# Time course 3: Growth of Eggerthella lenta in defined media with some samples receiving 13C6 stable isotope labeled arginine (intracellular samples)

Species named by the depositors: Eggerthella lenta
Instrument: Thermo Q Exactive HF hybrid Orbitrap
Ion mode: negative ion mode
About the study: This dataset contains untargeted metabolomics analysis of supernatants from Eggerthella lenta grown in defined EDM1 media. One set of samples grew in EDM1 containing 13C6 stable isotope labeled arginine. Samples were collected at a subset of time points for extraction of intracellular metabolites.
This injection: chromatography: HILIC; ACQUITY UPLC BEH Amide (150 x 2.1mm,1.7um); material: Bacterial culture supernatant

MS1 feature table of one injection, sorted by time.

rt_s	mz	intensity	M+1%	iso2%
225	100.0405	9.1e3	-	-
225	116.0376	8.7e3	-	-
225	235.9935	7.9e3	-	-
226	216.9443	2.3e4	-	-
226	215.0744	1.3e4	-	-
226	199.9420	1.2e4	-	-
226	242.1765	8.5e3	-	-
227	112.9877	3.2e4	-	-
227	231.9428	2.4e4	-	-
227	201.9972	2.1e4	-	-
227	212.1340	1.9e4	-	-
227	100.9530	1.8e4	-	-
227	116.9053	1.6e4	-	-
227	114.9898	1.3e4	-	-
227	341.8369	1.2e4	-	-
227	206.9156	1.2e4	-	-
227	304.8621	1.1e4	-	-
227	136.0404	1.1e4	-	-
227	122.9755	1.0e4	-	-
227	213.0734	9.4e3	-	-
227	191.0199	8.9e3	-	-
227	119.0170	8.8e3	-	-
227	143.9327	7.7e3	-	-
227	498.7846	7.6e3	-	-
227	284.8382	6.3e4	-	-
227	256.8221	5.0e4	-	-
227	137.8982	1.9e4	-	-
227	100.9353	1.7e4	-	-
227	144.9566	1.7e4	-	-
227	117.0212	1.5e4	-	-
227	232.8535	1.5e4	-	-
227	116.9963	1.3e4	-	-
227	217.8785	1.2e4	-	-
227	108.9356	1.1e4	-	-
227	110.0248	1.0e4	-	-
227	306.8592	9.5e3	-	-
227	159.0663	9.1e3	-	-
227	385.8478	9.1e3	-	-
227	165.0751	9.1e3	-	-
227	128.0620	8.6e3	-	-
227	241.8843	8.4e3	-	-
227	135.9451	8.4e3	-	-
228	173.9307	8.1e3	-	-
229	140.9861	6.0e4	-	-
229	90.9880	5.4e4	-	-
229	91.0076	2.0e4	-	-
229	144.8918	1.9e4	-	-
229	309.0465	1.0e4	-	-
229	62.9853	9.4e3	-	-
230	144.9301	8.9e3	-	-
230	186.1136	1.2e4	-	-
230	291.2000	9.4e3	-	-
230	173.9216	9.4e3	-	-
230	143.0355	8.4e3	-	-
231	201.8022	2.1e4	-	-
231	143.0544	1.0e4	-	-
231	172.8425	9.9e3	-	-
231	94.9253	9.5e3	-	-
231	146.9329	8.9e3	-	-
231	365.8494	7.8e3	-	-
231	112.0404	7.3e3	-	-
232	258.8190	4.7e4	-	-
232	331.9329	7.8e3	-	-
232	204.9247	7.1e3	-	-
233	92.9289	1.2e4	-	-
233	291.1604	9.8e3	-	-
233	206.1551	8.2e3	-	-
233	192.9330	7.6e3	-	-
233	162.9825	7.1e3	-	-
234	171.9470	4.2e4	-	-
234	115.8977	3.9e4	-	-
234	115.9227	3.8e4	-	-
234	215.8768	3.2e4	-	-
234	112.9881	2.6e4	-	-
234	100.9151	1.9e4	-	-
234	162.9138	1.3e4	-	-
234	190.8885	1.0e4	-	-
234	173.9307	9.5e3	-	-
234	193.0700	7.1e3	-	-
235	100.9532	1.7e4	-	-
235	318.8303	1.3e4	-	-
235	245.9027	9.6e3	-	-
235	241.8489	9.5e3	-	-
235	172.9470	7.5e3	-	-
237	91.0087	1.5e4	-	-
237	210.0595	9.5e3	-	-
237	112.0517	9.4e3	-	-
237	246.8950	8.9e3	-	-
237	188.9494	8.1e3	-	-
237	185.9112	1.5e4	-	-
237	286.8354	1.5e4	-	-
237	158.0459	1.0e4	-	-
237	173.0820	8.6e3	-	-
237	217.9012	8.3e3	-	-
238	116.9063	1.1e4	-	-
238	128.8781	9.0e3	-	-
238	234.8507	8.9e3	-	-
238	148.9703	7.5e3	-	-
239	297.8693	5.5e4	-	-
239	115.9157	1.8e4	-	-
239	212.0163	1.7e4	-	-
239	231.9946	1.1e4	-	-
239	108.0455	1.0e4	-	-
239	156.8657	8.1e3	-	-
239	354.0317	1.1e4	-	-
240	115.9257	1.8e4	-	-
240	288.9128	1.4e4	-	-
240	117.0558	9.9e3	-	-
240	241.7936	9.7e3	-	-
240	176.0387	9.6e3	-	-
240	201.8592	9.2e3	-	-
240	273.9023	8.5e3	-	-
240	92.9201	6.9e3	-	-
241	115.9443	3.8e4	-	-
241	273.8836	1.2e4	-	-
241	173.8288	1.1e4	-	-
241	296.9981	1.0e4	-	-
241	230.9015	9.8e3	-	-
241	291.8984	9.7e3	-	-
241	106.9865	9.6e3	-	-
241	82.9720	8.1e3	-	-
242	115.9230	4.9e4	-	-
242	112.9875	4.7e4	-	-
242	113.0083	4.1e4	-	-
242	231.8710	1.3e4	-	-
242	339.2002	1.3e4	-	-
242	146.9715	1.1e4	-	-
242	393.8498	1.1e4	-	-
242	119.0252	9.9e3	-	-
242	61.0101	9.5e3	-	-
242	235.9939	9.2e3	-	-
242	241.8490	9.2e3	-	-
242	369.8713	8.6e3	-	-
242	220.8452	7.7e3	-	-
242	113.9890	5.2e4	-	-
242	118.9242	4.0e4	-	-
242	333.8387	3.3e4	-	-
242	112.9898	1.9e4	-	-
242	175.9813	1.7e4	-	-
242	226.9787	1.3e4	-	-
242	101.0244	1.3e4	-	-
242	180.9731	1.3e4	-	-
242	92.0255	1.1e4	-	-
242	326.9037	1.1e4	-	-
242	231.8661	1.1e4	-	-
242	88.0088	9.5e3	-	-
242	297.1533	8.7e3	-	-
242	280.8984	8.5e3	-	-
243	311.1690	2.6e4	-	-
243	61.9798	2.5e4	-	-
243	238.8582	1.2e4	-	-
243	248.8873	1.2e4	-	-
243	164.0354	1.2e4	-	-
243	323.9008	1.2e4	-	-
243	294.8672	1.0e4	-	-
243	356.8299	8.1e3	-	-
243	94.9251	7.0e3	-	-
243	196.8773	7.0e3	-	-
244	325.1845	3.4e4	-	-
244	115.8985	3.3e4	-	-
244	300.9199	1.4e4	-	-
244	353.8963	9.4e3	-	-
244	74.0248	7.7e3	-	-
245	335.8357	2.4e4	-	-
245	144.9564	1.3e4	-	-
245	116.9526	1.2e4	-	-
245	148.9702	1.0e4	-	-
245	233.8820	9.9e3	-	-
245	165.0750	9.3e3	-	-
245	146.0248	8.8e3	-	-
245	273.8273	8.0e3	-	-
245	220.8535	7.2e3	-	-
245	204.9246	7.0e3	-	-
245	197.9633	6.4e4	-	-
245	112.9642	3.9e4	-	-
245	112.9818	1.6e4	-	-
245	190.9671	1.1e4	-	-
245	202.9980	9.9e3	-	-
245	340.8372	8.0e3	-	-
245	255.7472	7.7e3	-	-
246	261.8133	2.8e4	-	-
246	144.8916	1.6e4	-	-
246	115.9161	1.6e4	-	-
246	212.0635	1.3e4	-	-
246	255.9274	9.3e3	-	-
246	212.9795	7.3e3	-	-
247	127.8703	1.3e4	-	-
247	360.8815	1.1e4	-	-
247	185.9477	1.1e4	-	-
247	101.9414	1.1e4	-	-
247	128.0090	1.1e4	-	-
247	146.9330	1.0e4	-	-
247	143.0543	1.0e4	-	-
247	103.9766	9.9e3	-	-
247	187.9289	9.5e3	-	-
247	403.8788	9.1e3	-	-
247	174.9300	7.4e3	-	-
248	291.2001	1.8e4	-	-
248	231.9948	1.1e4	-	-
248	192.9330	1.0e4	-	-
248	213.0732	9.0e3	-	-
248	127.0149	8.9e3	-	-
248	178.9037	8.4e3	-	-
248	130.9923	7.7e3	-	-
248	119.9242	7.6e3	-	-
248	188.9494	8.3e3	-	-
249	212.9371	1.3e4	-	-
249	214.0812	1.1e4	-	-
250	212.0210	1.5e4	-	-
250	187.0976	1.3e4	-	-
250	144.8927	9.9e3	-	-
250	299.8291	8.6e3	-	-
250	250.9201	7.3e3	-	-
251	161.9030	9.0e3	-	-
251	255.8975	7.0e3	-	-
251	100.9610	2.6e4	-	-
251	277.1845	2.5e4	-	-
251	202.9083	1.4e4	-	-
251	260.8162	1.4e4	-	-
251	156.0303	1.2e4	-	-
251	100.9158	1.2e4	-	-
251	116.9524	1.2e4	-	-
251	469.7817	1.0e4	-	-
251	304.8622	9.0e3	-	-
251	365.8954	7.7e3	-	-
251	116.0583	6.9e3	-	-
252	251.0595	1.4e4	-	-
252	173.9218	8.3e3	-	-
252	301.8260	7.4e3	-	-
253	231.9982	1.1e4	-	-
253	146.9417	8.4e3	-	-
253	82.9542	7.2e3	-	-
254	331.9327	1.1e4	-	-
254	379.8658	1.1e4	-	-
254	186.1137	1.1e4	-	-
254	115.0037	1.0e4	-	-
254	281.9501	1.0e4	-	-
254	112.0404	7.6e3	-	-
254	119.0252	1.1e4	-	-
255	296.8921	1.4e4	-	-
255	271.9218	1.1e4	-	-
255	193.0700	1.0e4	-	-
255	179.9027	9.3e3	-	-
255	91.0089	9.2e3	-	-
255	173.0820	8.9e3	-	-
255	113.0245	7.7e3	-	-
255	241.8921	7.4e3	-	-
256	260.9164	1.6e4	-	-
256	212.0634	1.1e4	-	-
256	104.9281	8.8e3	-	-
257	140.9861	4.9e4	-	-
257	385.8738	8.8e3	-	-
257	130.9923	8.1e3	-	-
257	192.9111	7.5e3	-	-
257	309.8602	2.7e4	-	-
257	239.8519	1.5e4	-	-
257	249.8490	1.3e4	-	-
257	165.9292	1.2e4	-	-
257	127.0150	9.9e3	-	-
257	365.8492	9.5e3	-	-
257	235.8601	8.7e3	-	-
257	170.0460	8.3e3	-	-
257	117.0751	8.1e3	-	-
257	229.9160	6.9e3	-	-
258	165.0192	2.1e4	-	-
258	191.9285	1.7e4	-	-
258	146.9710	1.2e4	-	-
258	214.0812	1.1e4	-	-
258	136.0404	9.5e3	-	-
258	159.0663	9.5e3	-	-
258	355.8499	8.7e3	-	-
258	235.9930	8.6e3	-	-
259	92.9291	2.3e4	-	-
259	212.1294	1.9e4	-	-
259	306.8591	1.1e4	-	-
259	196.9219	9.8e3	-	-
259	171.0663	8.7e3	-	-
259	231.8649	7.7e3	-	-
260	294.8966	3.3e4	-	-
260	269.9065	9.8e3	-	-
260	176.0388	9.5e3	-	-
260	112.9903	1.3e4	-	-
260	360.8817	1.2e4	-	-
260	190.8783	1.0e4	-	-
260	215.0744	9.7e3	-	-
260	420.8690	9.5e3	-	-
262	100.0405	8.9e3	-	-
263	146.9414	1.0e4	-	-
263	202.9978	9.4e3	-	-
263	196.8932	8.2e3	-	-
263	90.9878	5.0e4	-	-
263	146.9689	1.5e4	-	-
263	165.0013	1.4e4	-	-
263	105.9694	1.3e4	-	-
263	190.9671	1.2e4	-	-
263	146.9325	1.1e4	-	-
263	110.0247	9.1e3	-	-
263	118.9327	8.3e3	-	-
264	214.8218	1.2e4	-	-
264	331.9327	9.9e3	-	-
264	241.8917	8.3e3	-	-
264	187.8934	7.1e3	-	-
265	232.8591	1.5e4	-	-
265	164.0353	1.2e4	-	-
265	231.8850	1.1e4	-	-
265	264.9475	9.0e3	-	-
265	199.8510	8.8e3	-	-
265	150.9162	7.6e3	-	-
265	173.0820	7.3e3	-	-
266	143.0544	8.6e3	-	-
266	215.0099	8.1e3	-	-
266	193.9268	7.1e3	-	-
267	61.9798	4.0e4	-	-
267	212.0211	2.2e4	-	-
267	212.0635	1.1e4	-	-
267	168.0303	1.0e4	-	-
267	238.8583	8.0e3	-	-
267	91.0078	1.9e4	-	-
267	211.9147	1.8e4	-	-
267	115.9435	1.4e4	-	-
267	106.9865	8.5e3	-	-
267	294.8667	8.1e3	-	-
268	194.0823	1.9e4	-	-
268	112.0153	1.3e4	-	-
268	146.9725	1.0e4	-	-
268	105.9912	9.7e3	-	-
268	149.9369	8.4e3	-	-
268	235.9954	8.1e3	-	-
269	221.8747	4.3e4	-	-
269	61.9977	4.2e4	-	-
269	112.9648	2.1e4	-	-
269	256.8934	1.6e4	-	-
269	190.9790	1.6e4	-	-
269	100.9532	1.3e4	-	-
269	197.9065	9.9e3	-	-
269	225.8701	8.2e3	-	-
269	245.9030	2.0e4	-	-
269	190.8821	1.5e4	-	-
269	286.8353	1.2e4	-	-
270	299.8663	5.1e4	-	-
270	212.1288	1.5e4	-	-
270	62.9854	1.3e4	-	-
270	196.8931	1.1e4	-	-
270	187.8888	1.1e4	-	-
270	241.8304	1.1e4	-	-
270	85.9850	8.1e3	-	-
270	289.8856	7.8e3	-	-
270	157.0507	7.7e3	-	-
270	102.9337	7.1e3	-	-
271	218.8764	6.4e4	-	-
271	125.8732	2.0e4	-	-
271	191.9285	2.0e4	-	-
271	122.0248	1.4e4	-	-
271	319.8890	1.3e4	-	-
271	243.9709	1.3e4	-	-
271	119.0250	1.3e4	-	-
271	297.8274	1.2e4	-	-
271	188.8877	1.0e4	-	-
271	265.9119	9.4e3	-	-
271	230.9021	6.9e3	-	-
272	214.9365	1.5e4	-	-
272	117.0557	1.1e4	-	-
272	155.8971	1.1e4	-	-
272	231.8658	9.0e3	-	-
272	122.9756	8.8e3	-	-
272	334.8639	8.0e3	-	-
272	60.9753	1.1e4	-	-
272	219.8754	7.6e3	-	-
273	171.0663	1.4e4	-	-
273	269.9065	1.0e4	-	-
274	178.9037	1.2e4	-	-
274	214.8194	1.1e4	-	-
274	193.9108	9.8e3	-	-
274	82.9542	8.7e3	-	-
274	233.1044	7.0e3	-	-
275	91.0194	5.3e4	-	-
275	61.9971	5.0e4	-	-
275	190.9761	1.9e4	-	-
275	326.0368	1.9e4	-	-
275	146.9713	1.6e4	-	-
275	241.9698	1.3e4	-	-
275	106.0093	1.2e4	-	-
275	189.8530	9.8e3	-	-
275	128.0616	9.8e3	-	-
275	259.8238	9.3e3	-	-
275	387.8437	9.0e3	-	-
275	210.0595	8.5e3	-	-
275	356.8297	1.2e4	-	-
275	168.9895	1.0e4	-	-
275	294.1795	9.6e3	-	-
276	263.8537	1.1e4	-	-
276	247.8992	9.7e3	-	-
276	245.8873	8.4e3	-	-
276	182.8714	7.7e3	-	-
277	61.9791	4.9e4	-	-
277	146.9414	1.6e4	-	-
277	117.0213	1.5e4	-	-
277	187.9290	1.3e4	-	-
277	149.9132	1.3e4	-	-
277	168.0302	1.1e4	-	-
